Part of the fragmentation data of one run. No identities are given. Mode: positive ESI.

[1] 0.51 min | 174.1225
86.0953 <53>
86.9603 <51>
87.0393 <62>
91.9548 <49>
100.9881 <56>
122.0201 <53>
128.0695 <38>
131.9261 <56>
131.9982 <53>
143.0820 <87>
149.9840 <73>
155.9911 <53>
162.0573 <67>
174.1225 <999>

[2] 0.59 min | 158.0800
97.9684 <78>
106.9897 <160>
114.9695 <67>
116.9762 <54>
123.0779 <44>
125.0011 <313>
128.0679 <54>
128.9471 <207>
130.0085 <75>
133.9684 <60>
139.0573 <54>
139.9834 <49>
140.0680 <54>
158.0793 <999>

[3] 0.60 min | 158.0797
95.0854 <52>
96.9703 <85>
97.0664 <104>
106.9905 <366>
114.9651 <100>
116.9707 <64>
119.0268 <58>
124.9997 <405>
128.9466 <165>
128.9816 <73>
135.9433 <67>
156.1798 <125>
158.0793 <999>

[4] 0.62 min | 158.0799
79.0521 <84>
88.9815 <57>
106.9941 <144>
107.0290 <114>
112.0748 <310>
113.9627 <81>
114.9700 <119>
116.9637 <81>
125.0012 <480>
129.9800 <109>
131.9720 <68>
135.9451 <46>
140.0730 <109>
148.0387 <92>
153.9504 <73>
158.0789 <999>

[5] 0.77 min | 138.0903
90.9360 <81>
93.0694 <87>
105.9750 <75>
118.9200 <67>
121.0620 <58>
127.0223 <93>
138.0895 <999>

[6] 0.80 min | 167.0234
84.9588 <556>
102.9690 <73>
120.0781 <999>
121.0809 <204>
124.0811 <73>
125.9829 <149>
143.9941 <364>
149.0583 <55>
162.0082 <82>
163.0047 <76>

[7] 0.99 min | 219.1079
90.0542 <359>
173.0660 <578>
174.1167 <406>
177.9674 <328>
178.0347 <281>
196.9268 <390>
212.9461 <375>
217.0995 <999>
219.1098 <968>

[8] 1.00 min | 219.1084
85.0646 <87>
90.0530 <79>
100.0357 <117>
105.0316 <250>
124.0768 <117>
129.0609 <129>
135.0804 <83>
160.0918 <96>
171.9408 <96>
177.0230 <112>
178.0818 <100>
183.9953 <133>
197.9134 <125>
201.0458 <100>
202.1044 <166>
212.0759 <75>
212.9311 <71>
212.9550 <75>
213.9817 <183>
217.1031 <999>

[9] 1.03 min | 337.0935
99.0419 <666>
124.0297 <944>
151.8868 <500>
164.9455 <555>
181.9050 <444>
191.0641 <888>
193.9333 <527>
233.1227 <500>
236.0505 <666>
258.8800 <638>
282.0297 <638>
283.0630 <944>
284.9086 <527>
300.1958 <999>
319.2765 <500>
335.1296 <666>
335.1752 <805>

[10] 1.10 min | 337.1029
116.9944 <86>
125.9838 <74>
171.0797 <61>
215.0230 <61>
239.0152 <74>
241.8785 <105>
253.1323 <71>
253.3105 <98>
257.9821 <172>
259.1026 <92>
262.9169 <111>
266.9469 <65>
267.0835 <55>
290.0065 <55>
295.1961 <68>
300.0067 <111>
303.9022 <86>
305.0489 <135>
310.9085 <65>
335.1621 <98>
337.1055 <999>

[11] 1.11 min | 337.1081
84.0802 <118>
123.0758 <65>
180.8719 <74>
185.1308 <49>
186.1056 <93>
239.1566 <99>
239.9496 <77>
241.1945 <71>
242.9522 <59>
246.9143 <56>
258.8994 <56>
268.9417 <87>
273.9438 <49>
280.0367 <71>
296.7164 <56>
299.8574 <87>
322.9842 <87>
331.1258 <59>
331.2202 <62>
335.1164 <124>
335.1689 <80>
337.1041 <999>

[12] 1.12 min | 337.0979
138.9670 <68>
154.8944 <42>
197.8886 <63>
209.0363 <70>
209.9029 <60>
214.9628 <78>
216.0901 <130>
230.9102 <55>
239.1491 <83>
242.9797 <70>
262.9450 <83>
265.8966 <78>
279.0208 <104>
280.9734 <70>
290.0594 <83>
291.1173 <68>
298.9648 <117>
300.3611 <63>
337.1026 <999>

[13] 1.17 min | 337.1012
210.8485 <83>
269.9523 <62>
270.9438 <66>
292.0481 <93>
293.0400 <62>
295.0091 <135>
299.1474 <86>
300.9229 <73>
331.2176 <80>
333.0887 <55>
337.1039 <999>

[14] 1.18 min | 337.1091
95.0587 <94>
140.0427 <88>
189.0358 <71>
195.1224 <60>
201.9384 <62>
229.0938 <51>
249.9732 <88>
257.0693 <111>
269.9198 <125>
277.8206 <82>
287.9207 <48>
289.0683 <108>
294.9622 <68>
309.1038 <94>
311.8302 <82>
312.9507 <57>
313.1190 <119>
315.0731 <85>
316.9553 <62>
319.7264 <85>
321.2188 <45>
337.1061 <999>

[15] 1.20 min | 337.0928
189.0562 <387>
190.9567 <510>
214.0495 <346>
235.1345 <693>
249.0961 <489>
281.9890 <754>
290.0373 <550>
290.1072 <387>
296.9600 <632>
310.8945 <469>
312.8632 <530>
320.8598 <408>
322.0131 <754>
332.2047 <428>
333.0941 <387>
335.1778 <999>
335.2560 <550>

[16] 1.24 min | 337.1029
100.9895 <61>
195.1381 <42>
206.9055 <73>
220.9590 <148>
223.9322 <108>
265.9355 <66>
273.0544 <92>
276.1304 <47>
291.0983 <54>
292.9247 <56>
296.8826 <40>
298.8777 <45>
311.9940 <45>
313.0323 <56>
318.9306 <71>
319.1237 <40>
319.9586 <59>
320.9904 <42>
327.2864 <71>
328.9556 <75>
334.0194 <63>
334.9118 <66>
337.1052 <999>

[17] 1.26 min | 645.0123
233.9749 <628>
287.0055 <651>
317.1729 <395>
354.8937 <441>
390.9236 <813>
422.0685 <534>
426.9674 <720>
427.1673 <511>
432.1660 <628>
443.8383 <558>
467.4362 <743>
474.1157 <767>
480.9419 <720>
485.1506 <488>
495.7479 <418>
516.9469 <372>
520.9915 <465>
527.1055 <999>
528.1664 <418>
548.6802 <465>
551.5336 <511>
560.4588 <558>
578.5470 <697>
580.5607 <604>
583.1665 <418>
584.8245 <929>
619.0533 <674>
636.7471 <395>

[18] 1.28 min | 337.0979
119.0122 <48>
135.0000 <73>
171.1416 <65>
172.1206 <73>
174.1797 <112>
186.9316 <62>
216.0821 <132>
239.0317 <67>
256.0127 <56>
259.0063 <48>
266.0190 <53>
274.9227 <98>
287.0818 <65>
290.9189 <95>
294.9564 <73>
298.8612 <51>
303.8009 <48>
337.1008 <999>

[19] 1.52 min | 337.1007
131.0716 <93>
151.0954 <64>
155.0012 <61>
181.0021 <80>
187.0634 <59>
204.0324 <75>
239.0131 <83>
248.8402 <123>
256.9950 <48>
259.0495 <48>
262.9327 <80>
268.9760 <83>
274.9357 <69>
275.9129 <80>
302.8980 <64>
310.1178 <64>
315.8848 <51>
319.1139 <48>
331.2145 <165>
332.2192 <43>
335.1586 <43>
337.1032 <999>

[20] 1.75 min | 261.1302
86.0950 <104>
90.0435 <44>
130.0479 <51>
132.1006 <197>
175.0606 <35>
198.1122 <38>
204.9120 <37>
207.9870 <55>
209.0161 <58>
215.1117 <47>
216.9458 <38>
227.9928 <79>
230.1043 <38>
233.0275 <33>
238.9796 <40>
244.1160 <38>
244.1577 <46>
245.0983 <53>
261.1278 <999>

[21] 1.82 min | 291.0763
115.0066 <140>
144.1199 <70>
146.1015 <76>
146.9957 <85>
177.0411 <97>
182.0784 <64>
196.1299 <76>
197.9610 <112>
207.0537 <67>
224.0397 <76>
225.0594 <70>
231.0781 <76>
232.9406 <100>
239.0317 <152>
247.0855 <79>
247.2572 <52>
255.1209 <79>
276.0285 <128>
280.0793 <82>
281.8928 <73>
285.0072 <61>
288.8740 <70>
289.0882 <999>
289.2365 <49>
291.0767 <489>

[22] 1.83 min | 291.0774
102.0464 <30>
113.0623 <43>
149.0890 <28>
159.0743 <52>
165.0690 <36>
171.0515 <42>
176.8972 <58>
191.0664 <28>
192.0049 <34>
196.0530 <49>
203.0651 <31>
221.9160 <30>
222.0154 <40>
230.9748 <31>
231.0813 <36>
232.9048 <42>
233.8679 <30>
235.0448 <40>
244.0389 <34>
265.0986 <58>
275.0538 <33>
282.1159 <30>
282.9264 <31>
284.0273 <39>
288.9559 <31>
289.0330 <42>
289.0882 <999>
291.0757 <350>

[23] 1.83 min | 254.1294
87.0396 <43>
88.0501 <43>
89.0576 <479>
94.0694 <31>
103.0372 <561>
116.0673 <36>
121.0854 <237>
122.0932 <53>
131.0689 <164>
132.0734 <36>
133.0834 <473>
137.0312 <35>
147.0640 <104>
151.0948 <61>
163.0958 <31>
191.0927 <102>
195.1203 <64>
204.9677 <47>
207.0896 <29>
207.1193 <302>
207.2153 <31>
208.1265 <45>
213.0599 <29>
213.8667 <30>
235.1114 <77>
236.1179 <35>
237.0748 <30>
239.1480 <999>

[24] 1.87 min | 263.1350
133.0857 <22>
135.0993 <29>
143.9824 <25>
220.9843 <22>
258.0262 <37>
259.1237 <36>
260.9135 <25>
261.1295 <999>
263.1367 <285>

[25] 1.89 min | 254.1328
87.0414 <108>
89.0580 <314>
103.0377 <739>
104.0397 <65>
104.8512 <43>
119.0703 <93>
121.0840 <317>
131.0681 <169>
133.0832 <834>
135.1196 <36>
147.0632 <100>
149.0750 <42>
151.0942 <268>
168.0781 <55>
177.1070 <86>
191.0887 <44>
192.9169 <42>
207.1223 <515>
208.1224 <62>
208.9954 <37>
209.0978 <41>
209.1212 <52>
235.1139 <205>
236.1272 <46>
239.1488 <999>
240.1539 <48>
245.0823 <47>
254.1294 <41>

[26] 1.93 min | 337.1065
84.9576 <51>
140.0686 <142>
153.0967 <55>
177.0395 <55>
214.9121 <75>
217.1006 <72>
221.0287 <128>
221.0652 <68>
227.0569 <63>
232.9867 <60>
237.1850 <72>
248.9565 <60>
251.0701 <80>
259.8748 <65>
280.0135 <70>
280.1037 <65>
290.0828 <53>
291.0718 <208>
291.9821 <77>
292.0878 <84>
309.9733 <55>
321.2114 <58>
331.0534 <125>
334.7556 <58>
334.9092 <60>
335.0193 <68>
335.1250 <70>
337.1031 <999>

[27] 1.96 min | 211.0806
84.9588 <68>
86.0949 <57>
87.0415 <45>
96.0427 <36>
105.0296 <104>
115.0356 <42>
125.9833 <53>
126.0643 <91>
132.1028 <108>
138.0927 <78>
143.9950 <40>
149.0600 <344>
150.0518 <51>
154.0592 <93>
161.0226 <66>
168.0759 <53>
170.0200 <55>
175.0338 <59>
177.0501 <87>
184.0609 <51>
187.1176 <89>
194.1176 <42>
196.0616 <51>
211.0809 <999>

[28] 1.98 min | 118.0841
101.0623 <51>
118.0839 <999>

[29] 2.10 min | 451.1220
81.0381 <140>
131.0809 <79>
177.0259 <92>
180.1015 <79>
190.1640 <95>
199.1006 <122>
218.1179 <119>
239.0293 <119>
256.0071 <61>
274.0511 <92>
327.1788 <61>
327.9660 <98>
347.9425 <113>
355.1253 <70>
359.2444 <73>
362.0350 <76>
369.1575 <64>
373.0071 <82>
384.1992 <82>
389.3492 <92>
405.1209 <119>
407.6714 <92>
409.0355 <73>
430.1405 <64>
435.1885 <147>
443.0930 <67>
449.1611 <104>
451.1168 <999>

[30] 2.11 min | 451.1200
115.0683 <68>
140.0664 <60>
178.0817 <53>
201.0840 <100>
220.0191 <65>
225.0197 <63>
227.2037 <90>
227.7671 <110>
241.0544 <80>
244.0104 <65>
271.0847 <98>
292.9717 <53>
303.0896 <75>
321.1310 <73>
325.0898 <58>
331.1782 <110>
338.1737 <60>
340.0097 <75>
391.1812 <83>
398.0884 <75>
404.4535 <90>
420.0140 <70>
423.7221 <73>
427.5194 <90>
429.1308 <80>
448.1844 <58>
449.3694 <75>
451.1215 <999>

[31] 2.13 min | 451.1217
116.0698 <19>
141.0633 <21>
165.0577 <25>
179.8636 <35>
206.9785 <28>
219.0738 <35>
223.1030 <21>
255.2265 <20>
259.1197 <22>
279.0194 <41>
284.2660 <19>
285.1241 <20>
299.0481 <28>
309.0148 <22>
310.1189 <22>
312.8280 <31>
331.1723 <83>
333.1895 <26>
351.0374 <23>
355.1057 <19>
391.1149 <19>
398.8652 <20>
432.1947 <34>
434.1501 <19>
436.2332 <32>
447.0213 <19>
449.1954 <29>
451.1208 <999>

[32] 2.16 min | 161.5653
84.9546 <139>
108.9572 <149>
115.0265 <149>
116.0793 <99>
119.0000 <243>
122.0390 <114>
126.0170 <164>
126.0430 <999>
133.0151 <194>
139.0509 <904>
139.9518 <99>
139.9818 <169>
145.0125 <313>
145.0651 <104>
148.0553 <994>
149.0570 <114>

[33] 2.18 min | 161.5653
91.0157 <66>
100.0269 <71>
100.9893 <140>
113.0327 <90>
122.0418 <113>
124.9894 <71>
126.0435 <440>
130.0241 <105>
131.9691 <84>
134.0439 <90>
135.0502 <61>
137.9740 <90>
139.0511 <712>
139.9796 <95>
145.0179 <208>
148.0342 <121>
148.0563 <999>
150.0479 <84>

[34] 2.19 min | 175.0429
116.9954 <32>
120.0249 <111>
126.0427 <176>
133.0294 <75>
135.0413 <42>
142.0373 <48>
146.0402 <136>
151.0251 <32>
155.0464 <292>
156.1026 <38>
160.0233 <71>
163.0270 <32>
165.0040 <39>
175.0430 <999>

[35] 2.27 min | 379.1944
81.0312 <69>
90.9441 <87>
173.0695 <95>
176.0211 <56>
187.0241 <51>
215.1285 <62>
219.1035 <59>
223.1333 <56>
235.0390 <59>
249.9763 <62>
260.1366 <77>
320.0993 <62>
329.0941 <72>
332.8915 <59>
333.0330 <67>
333.0680 <56>
336.9966 <67>
341.0523 <51>
345.1303 <85>
345.1895 <118>
355.1149 <62>
357.1348 <72>
361.1537 <131>
362.1389 <54>
363.4283 <59>
374.0646 <72>
377.1459 <151>
379.1919 <999>

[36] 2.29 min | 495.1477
113.0671 <17>
132.8908 <20>
164.1039 <22>
180.0991 <15>
188.9967 <16>
195.1006 <15>
201.1300 <16>
216.1112 <16>
227.1288 <22>
261.1306 <21>
269.0716 <16>
283.9962 <18>
287.1505 <18>
289.0478 <18>
293.0825 <16>
326.9807 <16>
337.1023 <34>
362.1757 <16>
364.9532 <18>
370.9836 <16>
373.9691 <22>
375.2014 <116>
376.2054 <16>
395.1163 <18>
398.9750 <16>
454.9917 <18>
477.0752 <16>
495.1471 <999>

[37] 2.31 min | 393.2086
125.0687 <54>
162.0936 <41>
174.1067 <78>
178.9354 <56>
180.1003 <54>
198.0705 <63>
228.0480 <58>
233.0316 <61>
235.0527 <83>
242.9212 <39>
246.0967 <66>
247.0989 <51>
265.0577 <51>
272.1523 <51>
307.9693 <83>
313.8423 <61>
328.1707 <68>
330.8618 <80>
335.0570 <76>
370.9710 <51>
377.1076 <58>
393.2110 <999>

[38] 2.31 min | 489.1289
140.0668 <87>
145.0109 <80>
177.0431 <84>
184.0812 <103>
207.0538 <135>
233.0679 <77>
235.0893 <90>
242.0388 <90>
251.0764 <129>
252.0786 <80>
269.1160 <80>
277.1015 <80>
282.0321 <148>
283.0284 <90>
295.1091 <77>
316.6873 <96>
321.1275 <145>
357.1858 <90>
365.1532 <145>
389.0604 <135>
393.2119 <999>
407.1873 <373>
408.2080 <90>
409.1708 <318>
445.9664 <90>
487.1802 <244>
487.5705 <84>
489.1308 <977>

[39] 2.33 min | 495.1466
153.0875 <28>
154.9248 <37>
163.0527 <34>
177.0459 <33>
180.1144 <29>
183.0714 <45>
183.0961 <28>
197.0809 <32>
222.1215 <35>
253.0451 <27>
260.1277 <37>
271.0804 <55>
283.1124 <44>
287.8113 <35>
295.1998 <40>
299.1438 <52>
317.0895 <50>
327.1406 <28>
331.0921 <29>
334.1692 <31>
346.8746 <26>
367.1316 <41>
375.1945 <120>
402.0795 <29>
479.2237 <31>
493.1223 <39>
493.1816 <54>
495.1475 <999>

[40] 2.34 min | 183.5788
97.9662 <75>
100.9923 <83>
125.9544 <60>
126.0425 <144>
126.9653 <33>
129.0666 <31>
131.9752 <74>
136.0703 <31>
137.0099 <76>
139.0521 <171>
140.0542 <46>
141.9557 <121>
145.0134 <136>
146.0154 <46>
148.0556 <92>
149.0400 <49>
149.0932 <33>
149.9817 <37>
157.0096 <40>
159.9687 <153>
160.9407 <43>
161.0361 <47>
161.0638 <999>
161.1338 <55>
161.1756 <32>
163.0257 <173>
165.1424 <33>
174.0711 <40>

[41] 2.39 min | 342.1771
87.0424 <156>
89.0584 <494>
103.0370 <684>
104.0383 <24>
119.0695 <45>
131.0689 <116>
133.0836 <747>
134.0871 <34>
147.0650 <110>
163.0959 <54>
175.0942 <101>
176.1064 <22>
177.1106 <228>
191.0893 <64>
207.1211 <85>
209.1341 <44>
219.1214 <38>
221.1391 <72>
235.1162 <59>
239.1472 <52>
283.1756 <43>
295.1727 <86>
323.1708 <39>
327.2007 <999>
328.2055 <41>

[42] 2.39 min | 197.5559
115.0061 <72>
117.0678 <81>
119.0339 <78>
126.0316 <78>
135.0759 <99>
139.0485 <299>
140.0309 <105>
145.0120 <105>
146.0421 <212>
155.0446 <93>
156.0472 <132>
159.0453 <138>
160.9879 <93>
168.0542 <999>
172.0746 <102>
176.0368 <108>
179.0976 <72>
179.1422 <87>
184.2001 <57>
190.9922 <72>

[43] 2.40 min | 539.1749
119.0815 <20>
155.0484 <22>
203.0705 <19>
223.0963 <23>
269.1162 <21>
271.1486 <19>
293.0967 <51>
297.0270 <28>
308.1042 <23>
320.0353 <23>
323.1781 <28>
338.9972 <21>
377.0348 <24>
387.4792 <22>
419.2225 <70>
420.2235 <48>
430.9977 <32>
437.2411 <70>
438.2358 <26>
439.2448 <26>
447.6656 <20>
459.2215 <23>
461.2245 <31>
484.9426 <26>
496.3080 <28>
497.1673 <23>
536.6322 <21>
539.1727 <999>

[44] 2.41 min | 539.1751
103.0367 <18>
127.0737 <15>
133.0848 <15>
146.0453 <15>
151.0339 <19>
200.1026 <25>
210.0092 <19>
233.1018 <14>
241.1207 <21>
260.1144 <16>
287.1595 <19>
358.1862 <15>
374.1863 <14>
416.9867 <16>
419.2267 <144>
420.2273 <29>
435.2271 <15>
437.2362 <37>
438.2317 <23>
439.2306 <33>
457.1807 <24>
461.2391 <15>
477.7386 <18>
493.1809 <15>
500.5129 <21>
522.7995 <15>
537.1618 <17>
539.1752 <999>

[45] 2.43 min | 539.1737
140.0515 <11>
140.0689 <15>
247.1394 <13>
262.9924 <13>
300.9577 <15>
309.1390 <22>
312.1992 <15>
346.2346 <12>
365.1478 <13>
392.6823 <13>
409.4897 <24>
417.0888 <12>
419.0651 <11>
419.1852 <20>
419.2233 <96>
420.2220 <45>
437.2347 <17>
439.2371 <37>
450.1771 <13>
466.0247 <13>
472.4419 <15>
509.9085 <12>
516.1325 <11>
522.2033 <12>
523.2510 <14>
524.2574 <12>
537.1440 <12>
539.1746 <999>

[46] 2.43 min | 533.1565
207.0609 <37>
225.0612 <29>
233.0647 <62>
262.0194 <39>
277.1060 <33>
325.0291 <30>
329.9892 <34>
368.8951 <27>
409.1714 <48>
423.9437 <32>
433.2843 <49>
437.2358 <999>
437.3764 <33>
438.2408 <327>
439.2444 <38>
451.2161 <38>
452.1956 <27>
453.2166 <118>
454.2009 <27>
455.1936 <32>
456.0726 <42>
465.7235 <32>
467.2297 <32>
474.0497 <37>
475.8127 <27>
476.4548 <28>
517.1680 <27>
533.1551 <382>

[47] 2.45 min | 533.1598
81.0521 <34>
84.0389 <39>
133.0770 <32>
135.0005 <31>
140.0622 <39>
233.0688 <63>
251.0809 <33>
256.0519 <33>
258.0756 <38>
260.9486 <38>
303.1056 <28>
308.8639 <28>
333.0707 <30>
383.9313 <32>
409.1760 <28>
437.2349 <999>
438.2368 <174>
439.2016 <39>
439.2415 <48>
450.5163 <43>
451.2172 <192>
452.2160 <58>
453.2067 <47>
461.0203 <43>
464.1972 <37>
479.9823 <33>
531.2258 <62>
533.1571 <219>

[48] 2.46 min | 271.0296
92.0483 <136>
108.0453 <63>
109.0441 <36>
109.0625 <35>
116.0261 <95>
116.0711 <39>
135.1102 <51>
153.0599 <29>
155.9891 <29>
156.0106 <999>
157.0183 <213>
158.0067 <80>
169.1011 <30>
184.0335 <50>
198.8590 <37>
201.1173 <50>
209.1094 <35>
212.0837 <40>
215.0693 <35>
217.0716 <69>
226.0694 <35>
240.1008 <55>
248.8976 <46>
252.1322 <36>
253.0377 <39>
253.0606 <37>
254.1348 <33>
271.0314 <471>

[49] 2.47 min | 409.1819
134.0861 <18>
145.0001 <13>
163.0132 <13>
175.0401 <11>
189.0603 <12>
203.0581 <12>
209.9245 <11>
210.0200 <12>
229.0966 <13>
298.8043 <17>
328.9860 <19>
331.1542 <12>
335.1811 <16>
349.1773 <11>
360.6820 <18>
363.1606 <24>
363.6666 <16>
371.9948 <17>
372.3757 <15>
381.1375 <12>
382.0873 <11>
385.8397 <21>
391.1801 <11>
392.1562 <13>
393.0836 <11>
405.3143 <12>
407.1868 <206>
409.1826 <999>

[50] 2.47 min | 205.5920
82.9791 <39>
88.0264 <78>
100.9942 <45>
117.0798 <62>
124.9902 <54>
126.0442 <78>
135.0471 <82>
139.0520 <324>
142.0273 <58>
145.0182 <166>
148.0373 <63>
148.0527 <128>
156.0104 <48>
161.0646 <826>
162.0618 <104>
162.9720 <50>
163.0277 <189>
166.0740 <43>
167.8313 <40>
169.9220 <50>
174.0703 <45>
181.0385 <117>
183.0766 <999>
184.0800 <45>
189.0434 <227>
191.0231 <66>
202.0046 <48>
204.0793 <45>

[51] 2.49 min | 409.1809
349.1826 <112>
407.1887 <999>
409.1867 <144>

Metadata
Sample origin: Homo sapiens
MS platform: maXis impact HD
Material: stool (fecal swab)
Method: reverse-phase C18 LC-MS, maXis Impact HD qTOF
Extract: 90% ethanol-water
Dataset: American Gut Phase 1 - Metabolomics
Repository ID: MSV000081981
